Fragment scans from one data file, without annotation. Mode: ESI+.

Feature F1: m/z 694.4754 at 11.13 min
mzs <- c(101.0613, 101.0979, 102.0678, 103.0777, 117.0928, 133.0870, 134.0898, 145.1226, 145.1245, 145.1264, 147.1034, 191.1294, 191.1316, 191.1337, 221.1539, 235.1880, 263.7037, 289.2233, 371.2767, 372.9228, 375.2487, 375.9470, 414.9714, 420.2740, 426.9611, 548.3645, 581.8928, 689.4709)
intensities <- c(614, 1000, 295, 391, 357, 795, 360, 295, 625, 394, 661, 430, 399, 420, 282, 422, 516, 342, 326, 306, 288, 339, 402, 313, 324, 282, 352, 321)

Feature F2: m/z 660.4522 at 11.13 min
mzs <- c(101.0979, 103.0761, 103.0777, 124.0838, 131.0874, 131.1109, 133.0888, 145.1226, 145.1245, 161.1186, 244.1662, 291.1750, 295.7037, 297.2247, 345.7108, 353.9956, 381.2479, 410.7843, 422.7625, 447.5093, 450.7176, 455.9833, 472.5580, 647.8125, 654.9310, 657.4529, 657.7609, 658.9327)
intensities <- c(340, 414, 492, 315, 354, 337, 771, 370, 1000, 434, 503, 332, 365, 334, 483, 351, 332, 318, 337, 323, 337, 321, 326, 323, 585, 412, 387, 345)

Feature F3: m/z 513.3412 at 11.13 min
mzs <- c(133.0651, 133.0670, 135.0816, 135.0834, 161.0604, 161.0624, 163.0762, 163.0782, 179.0718, 179.0739, 181.0502, 181.0523, 207.0669, 253.0711, 253.0736, 253.0761, 263.1292, 263.1318, 309.1356, 309.1384, 310.1394, 337.2047, 383.2066, 383.2097, 439.2672, 439.2705, 439.2738, 440.2746)
intensities <- c(163, 455, 163, 122, 246, 547, 133, 311, 112, 250, 181, 219, 130, 258, 847, 362, 149, 159, 1000, 202, 176, 114, 134, 238, 244, 349, 563, 125)

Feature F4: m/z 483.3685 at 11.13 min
mzs <- c(95.0853, 95.0869, 97.0649, 97.1007, 97.1022, 97.1038, 98.1045, 107.0853, 107.0869, 113.9422, 125.0963, 125.0998, 125.1016, 125.1192, 145.1016, 171.1034, 171.1055, 221.9183, 227.1276, 227.1299, 227.1323, 239.2379, 239.2404, 337.2047, 483.3645, 483.3680, 483.3714, 483.3749)
intensities <- c(42, 30, 29, 35, 73, 43, 38, 52, 56, 36, 31, 31, 35, 44, 30, 48, 38, 30, 32, 33, 29, 54, 37, 30, 408, 1000, 957, 275)

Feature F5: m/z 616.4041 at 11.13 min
mzs <- c(99.0821, 101.0963, 101.0979, 101.0994, 117.0928, 131.1073, 133.0870, 133.0888, 133.0907, 145.1264, 158.0960, 189.1530, 191.1272, 203.1674, 207.7838, 233.1808, 301.8605, 347.7352, 382.7706, 382.9283, 391.2699, 456.3141, 460.3196, 465.1194, 481.0049, 501.6703, 554.8856, 614.8984)
intensities <- c(452, 588, 534, 874, 1000, 905, 588, 942, 486, 731, 534, 850, 548, 571, 503, 701, 432, 422, 428, 422, 442, 680, 442, 415, 609, 517, 473, 538)

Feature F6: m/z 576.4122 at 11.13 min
mzs <- c(99.0821, 101.0979, 102.0646, 115.0718, 115.0820, 116.0861, 117.0911, 145.0864, 145.1245, 145.1264, 147.1034, 157.1219, 175.1329, 190.1432, 198.1265, 203.1629, 203.1651, 208.1416, 258.9192, 286.7026, 291.2127, 303.2018, 327.1934, 349.2604, 350.7682, 358.7598, 401.7988, 471.3187)
intensities <- c(636, 625, 436, 436, 431, 477, 1000, 410, 846, 872, 754, 564, 790, 508, 436, 646, 974, 467, 554, 420, 610, 497, 497, 410, 415, 410, 461, 431)

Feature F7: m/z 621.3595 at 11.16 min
mzs <- c(97.0664, 99.0459, 138.0696, 161.1005, 187.0766, 187.0874, 205.0910, 215.0675, 264.0888, 279.1617, 360.1559, 370.2057, 394.2263, 397.1874, 426.2756, 439.2473, 467.3851, 469.3139, 477.2726, 500.3369, 527.3583, 528.3276, 528.3313, 529.3416, 605.4481, 621.3574, 621.3613, 621.3652)
intensities <- c(64, 39, 51, 43, 60, 50, 102, 82, 50, 42, 54, 81, 60, 45, 55, 60, 97, 44, 39, 60, 52, 74, 47, 47, 62, 236, 698, 1000)

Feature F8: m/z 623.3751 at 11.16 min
mzs <- c(111.0960, 162.1050, 172.0867, 187.0766, 197.0647, 205.0910, 227.1919, 233.0819, 291.1399, 439.2705, 499.2876, 533.3813, 536.3342, 537.3777, 567.3205, 621.3535, 621.3574, 621.3613, 621.3652, 621.3692, 621.3731, 621.3928, 623.3719, 623.3798, 623.3837)
intensities <- c(51, 24, 56, 51, 38, 46, 44, 58, 40, 40, 53, 38, 83, 40, 44, 121, 124, 500, 70, 109, 74, 33, 435, 1000, 484)

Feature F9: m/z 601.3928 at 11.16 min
mzs <- c(147.0823, 149.0610, 189.0943, 217.0884, 235.0983, 319.1568, 319.1596, 351.1797, 351.1826, 352.1902, 377.1613, 393.2260, 393.2291, 393.2323, 394.2357, 425.2518, 425.2550, 425.2583, 425.2616, 425.2648, 426.2626, 437.2657, 467.3065, 499.3194, 510.3438, 527.3184, 527.3256, 527.3365)
intensities <- c(246, 372, 377, 588, 222, 397, 251, 215, 586, 195, 229, 273, 417, 324, 231, 259, 1000, 375, 250, 200, 412, 202, 452, 233, 206, 328, 408, 226)

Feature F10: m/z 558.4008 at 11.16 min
mzs <- c(109.0302, 124.0503, 163.0782, 163.1488, 180.0819, 198.0865, 309.1356, 309.1662, 369.2697, 383.2097, 385.2169, 407.3230, 409.2292, 409.2580, 412.2397, 412.2429, 439.2606, 439.2639, 439.2705, 439.2738, 439.2904, 440.2746, 441.2865, 442.2863, 513.3469, 558.3977, 558.4052, 558.4089)
intensities <- c(232, 255, 326, 307, 259, 318, 371, 240, 247, 198, 206, 217, 176, 198, 461, 232, 198, 198, 202, 1000, 307, 513, 255, 247, 157, 584, 618, 202)

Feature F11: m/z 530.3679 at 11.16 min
mzs <- c(105.0720, 133.0670, 135.0467, 135.0816, 151.0763, 161.0624, 163.0762, 179.0739, 181.0523, 207.0714, 253.0761, 263.1292, 309.1356, 337.2018, 383.2097, 411.2777, 412.2846, 439.2705, 440.2746)
intensities <- c(56, 145, 46, 77, 49, 181, 104, 203, 71, 54, 58, 89, 212, 63, 99, 178, 41, 1000, 202)

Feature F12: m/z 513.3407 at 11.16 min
mzs <- c(133.0670, 135.0467, 135.0816, 135.0834, 137.0632, 151.0763, 161.0604, 161.0624, 163.0782, 179.0718, 179.0739, 181.0523, 207.0669, 207.0692, 253.0711, 253.0736, 263.1292, 263.1318, 309.1356, 309.1384, 337.2018, 337.2047, 383.2097, 383.2128, 411.2745, 411.2777, 439.2705, 439.2738)
intensities <- c(876, 157, 213, 158, 184, 230, 327, 731, 503, 376, 528, 249, 210, 176, 246, 1000, 238, 490, 982, 527, 281, 197, 250, 149, 207, 362, 459, 569)

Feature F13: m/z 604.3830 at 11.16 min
mzs <- c(101.0963, 103.0777, 121.0676, 133.0870, 147.0804, 147.1053, 163.0762, 163.0802, 177.1253, 177.1274, 177.1295, 177.1316, 178.1341, 189.0965, 207.1033, 207.1055, 263.1651, 263.1677, 263.1702, 265.1736, 294.2002, 475.2310, 531.2958, 531.2994, 604.3792, 604.3831, 604.3870, 604.3909)
intensities <- c(307, 466, 557, 384, 267, 366, 369, 446, 270, 775, 665, 977, 290, 298, 685, 758, 361, 938, 858, 284, 270, 685, 420, 614, 503, 341, 867, 1000)

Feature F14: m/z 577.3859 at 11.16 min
mzs <- c(99.0805, 101.0994, 103.0761, 118.0953, 133.0888, 184.1250, 191.1316, 205.1068, 246.1505, 263.1856, 267.1639, 281.2488, 346.7370, 395.2749, 405.2939, 426.3213, 430.2785, 467.3236, 529.7925, 553.3679)
intensities <- c(361, 210, 515, 640, 1000, 382, 253, 197, 227, 421, 361, 378, 94, 253, 253, 227, 47, 120, 52, 262)

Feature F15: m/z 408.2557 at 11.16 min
mzs <- c(103.0585, 108.0819, 119.0676, 119.0883, 120.0906, 121.0936, 123.1193, 130.0743, 134.0971, 170.0941, 180.0840, 193.1073, 195.1041, 196.1164, 197.1180, 209.1391, 391.2980, 392.2364, 393.2354, 406.2585, 408.2580)
intensities <- c(170, 298, 96, 1000, 227, 211, 98, 130, 122, 93, 101, 131, 229, 867, 496, 154, 120, 107, 86, 219, 784)

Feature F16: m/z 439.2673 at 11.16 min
mzs <- c(105.0703, 105.0720, 109.0666, 119.0538, 123.0824, 133.0651, 133.0670, 137.0613, 151.0763, 161.0604, 161.0624, 161.0644, 179.0718, 179.0739, 181.0523, 207.0692, 253.0711, 253.0736, 253.0761, 263.1292, 263.1318, 263.1369, 264.1350, 281.1429, 291.1291, 309.1384, 309.2106, 365.1967)
intensities <- c(375, 453, 167, 153, 180, 423, 782, 263, 202, 680, 277, 266, 478, 130, 217, 130, 116, 441, 281, 388, 1000, 164, 152, 145, 150, 233, 132, 147)

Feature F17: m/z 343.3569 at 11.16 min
mzs <- c(97.1007, 97.1022, 97.1038, 99.1167, 111.1159, 111.1193, 111.1209, 123.1193, 125.1299, 125.1316, 125.1334, 125.1352, 153.1637, 167.1862)
intensities <- c(158, 1000, 759, 56, 87, 193, 100, 74, 60, 67, 49, 92, 58, 67)

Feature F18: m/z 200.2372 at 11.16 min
mzs <- c(116.1423, 116.1440, 116.1457, 116.1474, 116.1559, 117.1493, 200.2386, 200.2408)
intensities <- c(25, 29, 59, 22, 19, 27, 1000, 732)

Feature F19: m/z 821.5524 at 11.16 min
mzs <- c(101.0629, 101.0963, 101.0979, 103.0761, 103.0777, 117.0928, 129.0939, 131.1091, 133.0870, 133.0888, 145.1226, 145.1245, 145.1264, 147.1034, 177.1126, 189.1421, 189.1508, 203.1674, 295.7173, 349.8956, 358.7598, 383.2561, 431.8008, 448.3053, 450.3084, 469.0092, 473.6579, 547.8910)
intensities <- c(438, 723, 415, 1000, 357, 510, 368, 399, 275, 554, 412, 847, 751, 355, 285, 415, 396, 308, 270, 262, 275, 257, 329, 295, 298, 306, 319, 272)

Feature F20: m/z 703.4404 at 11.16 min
mzs <- c(105.0331, 163.0762, 167.0759, 171.1014, 180.0395, 200.2408, 227.1347, 326.2108, 394.1165, 475.1311, 483.3680, 505.3190, 509.2841, 571.3513, 585.3477, 611.3376, 611.3845, 612.3500, 612.3539, 614.3577, 625.3936, 625.4016, 625.4055, 627.3632, 627.4028, 641.4492, 649.4344, 701.4688)
intensities <- c(608, 520, 487, 500, 473, 547, 466, 520, 520, 466, 493, 669, 487, 487, 567, 595, 696, 1000, 513, 567, 500, 554, 601, 642, 466, 466, 635, 723)

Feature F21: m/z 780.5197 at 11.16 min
mzs <- c(101.0597, 101.0979, 103.0761, 117.0945, 131.0729, 131.1091, 133.0870, 145.1245, 147.1015, 230.1502, 243.1400, 261.2051, 303.1935, 370.7379, 379.2603, 742.9643, 778.5281, 778.5414, 778.8633, 780.5269)
intensities <- c(236, 703, 363, 268, 342, 236, 938, 1000, 197, 209, 211, 232, 242, 215, 219, 234, 480, 717, 475, 602)

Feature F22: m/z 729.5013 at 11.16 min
mzs <- c(99.0774, 101.0963, 101.0979, 103.0761, 117.0193, 117.0928, 133.0870, 145.1245, 145.1283, 147.1034, 167.1147, 169.0837, 177.1147, 229.1445, 235.1565, 261.2102, 348.9149, 372.9380, 378.2608, 398.0225, 431.9584, 484.9953, 496.6534, 500.0859, 557.1027, 615.1805, 679.9355, 727.7006)
intensities <- c(406, 277, 340, 1000, 282, 309, 385, 892, 372, 340, 237, 240, 303, 280, 256, 317, 256, 285, 237, 388, 319, 282, 245, 253, 322, 319, 298, 301)

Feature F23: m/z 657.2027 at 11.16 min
mzs <- c(99.0821, 101.0613, 101.0963, 101.0979, 103.0761, 103.0777, 109.0748, 129.0939, 133.0907, 145.1226, 145.1264, 145.1283, 147.1034, 147.1053, 191.1294, 203.1651, 304.2290, 313.2362, 321.8699, 332.2148, 354.2395, 378.9249, 399.2656, 424.0599, 436.7801, 439.2838, 444.8123, 458.0779)
intensities <- c(306, 611, 472, 1000, 376, 328, 472, 269, 438, 638, 301, 323, 313, 599, 311, 504, 308, 279, 284, 291, 342, 381, 362, 303, 271, 293, 281, 271)

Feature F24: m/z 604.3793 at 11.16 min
mzs <- c(101.0963, 101.0979, 103.0777, 115.0803, 117.0398, 145.1054, 145.1245, 147.1034, 147.1053, 161.1206, 177.1126, 177.1147, 177.1295, 191.1294, 261.1642, 269.7246, 276.8484, 325.7086, 336.8740, 348.7437, 354.2276, 394.4867, 397.2693, 424.3138, 459.8281, 517.3756, 604.3792, 604.3870)
intensities <- c(376, 320, 344, 380, 480, 364, 812, 1000, 980, 320, 340, 600, 500, 344, 392, 380, 520, 456, 356, 392, 344, 340, 404, 344, 404, 440, 644, 608)

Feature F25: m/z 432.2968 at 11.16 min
mzs <- c(98.9783, 113.0298, 131.0042, 153.0718, 209.1025, 233.1808, 253.0661, 278.1172, 347.6586, 348.6552, 355.1829, 355.6805, 358.0836, 363.1792, 368.1288, 385.1766, 391.6858, 404.7056, 410.7043, 410.7139, 410.7171, 411.2168, 411.6880, 411.7040, 411.7072, 411.7265, 412.2205, 413.6976)
intensities <- c(400, 394, 513, 619, 488, 525, 400, 506, 519, 569, 600, 544, 550, 544, 481, 706, 606, 600, 494, 644, 538, 719, 538, 675, 1000, 450, 431, 500)

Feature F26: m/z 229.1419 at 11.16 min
mzs <- c(127.0409, 135.1183, 155.1099, 229.1397, 229.1421, 229.1445)
intensities <- c(592, 659, 283, 1000, 283, 542)

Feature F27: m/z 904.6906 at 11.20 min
mzs <- c(102.0918, 115.1142, 117.0928, 117.0945, 118.0953, 118.1245, 125.0963, 133.0870, 133.0888, 157.1239, 173.1581, 175.1371, 231.1967, 406.2457, 406.2552, 529.3234, 741.3542, 809.5551, 809.5596, 809.5685, 833.4831, 904.6803, 904.6898, 904.6945, 904.6993)
intensities <- c(127, 1000, 116, 132, 193, 118, 105, 91, 121, 82, 113, 121, 111, 79, 91, 59, 107, 60, 96, 81, 81, 51, 206, 57, 180)

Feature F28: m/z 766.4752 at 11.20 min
mzs <- c(227.2014, 516.2619, 517.2642, 526.2738, 558.3081, 562.2618, 562.2656, 590.3285, 590.3323, 590.3362, 604.3132, 626.3583, 664.4121, 664.4162, 673.4159, 678.3829, 692.3951, 692.3993, 692.4034, 692.4076, 692.4117, 692.4160, 693.4018, 693.4059, 693.4101, 734.4473, 766.4805, 766.4849)
intensities <- c(217, 201, 256, 249, 252, 250, 274, 189, 211, 446, 363, 176, 402, 262, 201, 211, 217, 379, 1000, 282, 402, 288, 625, 412, 264, 203, 177, 195)

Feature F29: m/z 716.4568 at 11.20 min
mzs <- c(97.1022, 99.1199, 118.1245, 245.1128, 509.2733, 509.2769, 509.2805, 509.2912, 510.2831, 511.2831, 551.3066, 552.2867, 552.3238, 583.3422, 583.3498, 583.3536, 583.3575, 584.3197, 595.3381, 625.3580, 625.3620, 625.4055, 639.4096, 639.4136, 639.4216, 640.4130, 699.4278, 714.5710)
intensities <- c(294, 266, 435, 333, 754, 387, 350, 254, 565, 288, 277, 263, 291, 243, 336, 362, 249, 288, 311, 297, 1000, 294, 751, 342, 237, 291, 353, 339)

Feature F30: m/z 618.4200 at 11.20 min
mzs <- c(147.0804, 149.0591, 149.0610, 187.0788, 217.0837, 233.0843, 235.1735, 307.0830, 409.2292, 425.2550, 439.2970, 443.2439, 467.2997, 467.3065, 500.3333, 527.3184, 527.3220, 527.3256, 528.3276, 528.3313, 539.3577, 539.3651, 540.3564, 540.3638, 540.3675, 541.3708, 569.3774, 616.3844)
intensities <- c(239, 347, 331, 580, 309, 255, 261, 242, 405, 312, 283, 280, 264, 334, 669, 487, 1000, 736, 522, 563, 844, 411, 268, 793, 494, 608, 277, 255)

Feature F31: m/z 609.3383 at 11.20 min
mzs <- c(101.0963, 101.0994, 103.0793, 121.0693, 129.0939, 133.0870, 147.0823, 147.0996, 147.1053, 173.1581, 182.1448, 221.1422, 263.1907, 285.6840, 293.1955, 329.2289, 339.2361, 352.2525, 381.2942, 381.3003, 424.3008, 544.1577, 553.2712, 595.3882, 609.3348, 609.3387, 609.3427, 609.3466)
intensities <- c(154, 131, 112, 102, 121, 252, 92, 154, 245, 156, 175, 156, 89, 148, 110, 331, 112, 89, 102, 131, 102, 79, 98, 118, 243, 354, 241, 1000)

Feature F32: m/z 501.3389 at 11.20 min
mzs <- c(95.0869, 95.0884, 99.0459, 117.0569, 119.0883, 135.1183, 159.0671, 159.0691, 160.0712, 201.0511, 309.2856, 327.2648, 381.2972, 381.3034, 381.3065, 382.3039, 382.3100, 382.9283, 438.1981, 441.3264, 442.3162)
intensities <- c(83, 125, 107, 121, 146, 43, 1000, 203, 188, 42, 50, 145, 87, 381, 50, 130, 93, 43, 108, 50, 112)

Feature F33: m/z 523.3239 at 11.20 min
mzs <- c(95.0869, 121.1041, 135.1183, 159.0651, 463.3046, 463.3080, 463.3182, 523.3234, 523.3270)
intensities <- c(6, 6, 5, 5, 18, 25, 5, 138, 1000)

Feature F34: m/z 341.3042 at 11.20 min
mzs <- c(95.0884, 97.0680, 125.1334, 149.1363, 197.1912, 300.3030, 341.3029, 341.3058, 341.3087)
intensities <- c(486, 449, 196, 529, 812, 486, 609, 681, 1000)

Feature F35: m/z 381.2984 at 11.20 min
mzs <- c(95.0853, 195.1350, 381.2972, 381.3003, 381.3034)
intensities <- c(31, 63, 333, 1000, 422)

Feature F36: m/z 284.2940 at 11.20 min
mzs <- c(100.0772, 257.2513, 284.2915, 284.2941, 284.2968)
intensities <- c(31, 138, 386, 403, 1000)

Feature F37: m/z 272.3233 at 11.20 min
mzs <- c(102.1285, 103.1355, 114.1295, 186.2217, 187.2258, 198.2266, 272.3209, 272.3235, 272.3261)
intensities <- c(96, 122, 102, 54, 116, 125, 254, 696, 1000)

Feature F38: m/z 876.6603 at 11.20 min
mzs <- c(97.1022, 99.1167, 114.1380, 117.0928, 117.0962, 125.1387, 133.0834, 133.0852, 133.0870, 133.0888, 133.0925, 134.0916, 157.0862, 159.1030, 175.1015, 177.1147, 177.1168, 177.1189, 225.2571, 367.2350, 504.6514, 599.2349, 874.5068, 874.5535, 874.5582, 876.6624, 876.6671, 876.6718)
intensities <- c(77, 65, 101, 70, 66, 108, 170, 173, 347, 670, 112, 197, 73, 84, 80, 197, 105, 73, 69, 66, 80, 73, 110, 67, 95, 607, 1000, 392)

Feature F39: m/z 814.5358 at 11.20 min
mzs <- c(101.0979, 103.0777, 109.0748, 109.0781, 131.1091, 133.0870, 133.0888, 145.1226, 145.1245, 145.1264, 145.1283, 147.1015, 147.1034, 147.1053, 157.1041, 179.1183, 189.1530, 249.1646, 417.3086, 477.3243, 696.4678, 812.2325, 812.5613, 812.8812, 812.8857, 812.8992, 812.9127, 814.5446)
intensities <- c(819, 1000, 174, 169, 179, 285, 240, 196, 490, 593, 321, 165, 174, 168, 200, 174, 213, 165, 190, 160, 162, 260, 182, 177, 184, 365, 163, 218)

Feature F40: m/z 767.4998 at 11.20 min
mzs <- c(99.0805, 101.0963, 101.0994, 103.0745, 103.0761, 103.0777, 117.0945, 129.0939, 131.1055, 133.0870, 133.0888, 133.0907, 145.1245, 259.1659, 285.7188, 303.1991, 345.8959, 353.9926, 456.5605, 479.3185, 765.1860, 765.5140, 765.5183, 765.8463, 765.8550, 765.8594, 767.5046, 767.5090)
intensities <- c(201, 568, 469, 440, 855, 263, 224, 329, 227, 826, 425, 299, 1000, 285, 292, 230, 222, 210, 215, 215, 324, 812, 341, 278, 587, 207, 350, 304)

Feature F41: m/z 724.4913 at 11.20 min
mzs <- c(101.0613, 101.0979, 103.0761, 103.0793, 116.0844, 117.0911, 133.0852, 133.0870, 133.0888, 145.1245, 145.1264, 177.1105, 177.1126, 247.1929, 266.1833, 281.1879, 353.2200, 371.2737, 409.2612, 426.9644, 429.5249, 459.3301, 504.5414, 705.3624, 722.4709, 722.4794, 722.7258, 722.7300)
intensities <- c(437, 559, 502, 373, 259, 272, 261, 661, 1000, 692, 598, 255, 267, 239, 274, 316, 267, 263, 233, 251, 237, 241, 280, 237, 267, 653, 249, 459)

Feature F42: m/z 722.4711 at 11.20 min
mzs <- c(101.0613, 101.0963, 101.0979, 101.0994, 103.0761, 103.0777, 129.0921, 131.1073, 133.0870, 133.0888, 133.0907, 145.1226, 145.1245, 145.1264, 177.1147, 189.1530, 191.1316, 281.1879, 314.7399, 336.9755, 366.2786, 410.7875, 428.2780, 438.9592, 693.9512, 720.6880, 722.4667, 722.4709)
intensities <- c(804, 918, 902, 528, 713, 638, 957, 602, 456, 368, 651, 1000, 420, 609, 511, 765, 423, 459, 374, 495, 469, 456, 388, 413, 378, 410, 951, 850)

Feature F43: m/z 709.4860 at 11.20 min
mzs <- c(101.0963, 101.0979, 102.0790, 103.0761, 103.0777, 129.0939, 133.0888, 145.1226, 145.1245, 177.1147, 193.1336, 273.1900, 303.8984, 308.7301, 349.2220, 351.2122, 358.9124, 375.2273, 383.2499, 404.7851, 426.0473, 434.6525, 471.8026, 504.6834, 698.2163, 705.4799, 705.7150, 707.7692)
intensities <- c(275, 1000, 324, 782, 327, 438, 436, 404, 519, 519, 278, 401, 361, 344, 310, 278, 289, 424, 266, 284, 312, 281, 390, 327, 272, 298, 341, 321)

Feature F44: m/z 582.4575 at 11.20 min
mzs <- c(95.0838, 97.0649, 101.0947, 118.1228, 121.0693, 133.0888, 160.0872, 177.1168, 188.0809, 189.0921, 227.2085, 252.1368, 255.2352, 281.1455, 282.1427, 321.1162, 333.1688, 362.1650, 381.1892, 409.2132, 409.2196, 451.3284, 492.2961, 510.2938, 565.4288, 565.4626, 580.4260, 580.8297)
intensities <- c(371, 457, 530, 450, 404, 497, 457, 702, 437, 543, 424, 457, 351, 344, 483, 497, 391, 285, 1000, 411, 828, 305, 371, 318, 271, 490, 258, 271)

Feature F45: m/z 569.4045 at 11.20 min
mzs <- c(95.0499, 103.0761, 113.0987, 120.0854, 127.0338, 133.0870, 147.0804, 148.0383, 149.1363, 225.0769, 227.2348, 247.1035, 257.1575, 285.2915, 345.2995, 409.3219, 467.2963, 496.3506, 513.4329, 551.4477, 551.4514, 551.4588, 553.3790, 569.3963, 569.4001, 569.4039, 569.4077, 569.4114)
intensities <- c(73, 90, 71, 101, 70, 71, 123, 71, 97, 116, 68, 82, 83, 113, 88, 70, 95, 88, 74, 95, 121, 74, 112, 499, 497, 1000, 758, 297)

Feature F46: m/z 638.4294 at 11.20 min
mzs <- c(101.0979, 101.0994, 103.0777, 117.0911, 131.1091, 145.1226, 145.1245, 187.1177, 205.1453, 247.1954, 273.1848, 273.1900, 299.7310, 302.2065, 340.8914, 348.9090, 363.7336, 368.2562, 403.2731, 404.7723, 507.6022, 587.7397, 592.7460, 631.4427, 636.7790, 636.7870, 638.4230, 638.4350)
intensities <- c(725, 411, 374, 409, 245, 476, 333, 218, 327, 266, 322, 236, 297, 509, 242, 214, 216, 216, 236, 240, 229, 245, 219, 420, 420, 253, 491, 1000)

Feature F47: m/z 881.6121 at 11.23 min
mzs <- c(101.0550, 101.0597, 101.0613, 101.0629, 101.0645, 153.0561, 168.1316, 173.1165, 173.1185, 173.1227, 337.8986, 419.1862, 525.3244, 606.4789, 766.5461, 777.4086, 811.4311, 867.6274, 879.5048, 879.6360, 879.6689, 881.6104, 881.6151)
intensities <- c(330, 158, 1000, 284, 214, 305, 417, 246, 207, 586, 425, 102, 193, 137, 221, 232, 137, 291, 112, 77, 133, 175, 193)

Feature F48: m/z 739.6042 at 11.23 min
mzs <- c(381.2942, 381.2972, 381.3003, 381.3034, 381.3065, 381.3096, 382.3008, 382.3069, 383.3149, 385.2386, 426.3181, 481.3342, 626.4136, 685.3898)
intensities <- c(262, 1000, 157, 157, 346, 178, 170, 119, 173, 68, 89, 70, 205, 157)

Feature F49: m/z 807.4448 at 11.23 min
mzs <- c(101.0581, 101.0963, 101.0994, 103.0777, 109.0765, 110.0375, 133.0852, 133.0888, 145.1264, 145.1283, 147.1034, 148.1056, 151.0860, 177.1168, 189.1530, 217.1070, 323.1867, 397.0237, 465.3170, 484.8213, 514.0238, 529.3016, 669.2028, 670.7817, 805.5404, 807.4387, 807.4521, 807.4567)
intensities <- c(391, 427, 413, 399, 527, 327, 334, 851, 334, 448, 374, 310, 445, 349, 352, 320, 352, 409, 349, 345, 399, 448, 345, 302, 672, 299, 687, 1000)

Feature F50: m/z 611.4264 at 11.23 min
mzs <- c(133.0907, 159.0751, 172.0784, 197.1024, 216.1395, 334.1329, 346.1663, 390.1954, 390.1985, 402.2678, 409.1909, 418.2614, 423.2338, 464.2677, 464.2711, 492.3311, 492.3346, 520.3200, 520.3236, 520.3272, 520.3308, 520.3344, 520.3380, 521.3262, 521.3334, 522.3189, 553.3753, 611.4353)
intensities <- c(233, 190, 156, 178, 317, 218, 165, 321, 180, 222, 154, 241, 178, 304, 237, 251, 180, 436, 279, 528, 1000, 482, 457, 264, 651, 171, 209, 169)

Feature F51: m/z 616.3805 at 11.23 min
mzs <- c(95.0514, 97.1022, 122.1043, 125.0592, 129.0562, 138.0678, 151.0763, 162.0567, 187.0744, 207.1033, 235.1008, 271.3230, 335.1534, 365.2330, 379.1372, 465.2932, 467.2279, 480.3050, 525.3063, 525.3135, 525.3244, 527.3220, 527.3256, 614.4869, 616.3765, 616.3805, 616.3844, 616.3883)
intensities <- c(117, 111, 96, 110, 92, 126, 101, 96, 88, 104, 94, 88, 117, 90, 96, 131, 259, 108, 106, 132, 98, 214, 123, 101, 283, 1000, 755, 281)

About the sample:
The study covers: Penicillium atramentosum, Vibrio cholerae O1 biovar El Tor
Acquired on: timsTOF fleX
Study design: Raw timsTOF fleX data were converted to open formats (mzML, imzML) with the TIMSCONVERT workflow to preserve ion mobility data. Samples include extracts from Penicillium atramentosum and Vibrio cholerae, alongside a methanol solvent control.
Preparation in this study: LC-TIMS-MS/MS and MALDI-TIMS-qTOF imaging on a timsTOF fleX; samples at 1 mg/mL in methanol.
Method: timsTOF fleX
Study: TIMSCONVERT Raw Data LC-TIMS-MS/MS MALDI-TIMS-qTOF-DD MAALDI-TIMS-qTOF-IMS
